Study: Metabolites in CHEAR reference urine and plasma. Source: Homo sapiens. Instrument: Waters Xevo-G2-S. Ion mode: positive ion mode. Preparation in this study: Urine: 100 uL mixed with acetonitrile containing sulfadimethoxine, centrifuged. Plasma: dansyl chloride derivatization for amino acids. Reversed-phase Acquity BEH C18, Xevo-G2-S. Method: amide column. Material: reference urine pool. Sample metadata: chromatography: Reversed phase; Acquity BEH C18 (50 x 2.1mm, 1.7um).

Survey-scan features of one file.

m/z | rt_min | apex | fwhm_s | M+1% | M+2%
316.057 | 4.44 | 6.2e2 | 12 | - | -
158.066 | 4.44 | 5.3e2 | 5 | - | -
432.291 | 4.44 | 5.2e2 | 7 | - | -
158.920 | 4.44 | 4.4e2 | 11 | - | -
176.112 | 4.44 | 4.2e2 | 13 | - | -
194.099 | 4.44 | 4.2e2 | 12 | - | -
259.092 | 4.44 | 4.0e2 | 5 | - | -
562.168 | 4.44 | 4.0e2 | 11 | - | -
770.151 | 4.44 | 3.5e2 | 5 | - | -
254.113 | 4.44 | 2.8e2 | 9 | - | -
300.202 | 4.44 | 2.8e2 | 11 | - | -
543.099 | 4.44 | 2.7e2 | 7 | - | -
266.122 | 4.45 | 1.3e3 | 10 | - | -
511.166 | 4.45 | 1.2e3 | 22 | - | -
176.106 | 4.45 | 1.1e3 | 7 | - | -
261.133 | 4.45 | 1.0e3 | 8 | - | -
306.100 | 4.45 | 1.0e3 | 11 | - | -
292.104 | 4.45 | 9.1e2 | 4 | - | -
371.122 | 4.45 | 6.9e2 | 8 | - | -
584.151 | 4.45 | 6.9e2 | 6 | - | -
698.238 | 4.45 | 6.4e2 | 22 | - | -
166.110 | 4.45 | 6.4e2 | 5 | - | -
568.211 | 4.45 | 6.0e2 | 6 | - | -
767.147 | 4.45 | 5.5e2 | 6 | - | -
206.102 | 4.45 | 5.2e2 | 7 | - | -
569.182 | 4.45 | 5.0e2 | 11 | - | -
171.149 | 4.45 | 4.6e2 | 7 | - | -
307.118 | 4.45 | 4.5e2 | 6 | - | -
735.183 | 4.45 | 4.4e2 | 17 | - | -
634.443 | 4.45 | 3.7e2 | 10 | - | -
354.148 | 4.45 | 3.6e2 | 7 | - | -
425.307 | 4.45 | 3.3e2 | 10 | - | -
97.076 | 4.45 | 3.2e2 | 8 | - | -
354.124 | 4.45 | 3.0e2 | 8 | - | -
180.088 | 4.47 | 1.4e3 | 10 | - | -
713.097 | 4.47 | 1.2e3 | 12 | - | -
170.064 | 4.47 | 1.1e3 | 45 | - | -
292.084 | 4.47 | 9.3e2 | 7 | - | -
511.176 | 4.47 | 8.8e2 | 16 | - | -
388.256 | 4.47 | 6.3e2 | 18 | - | -
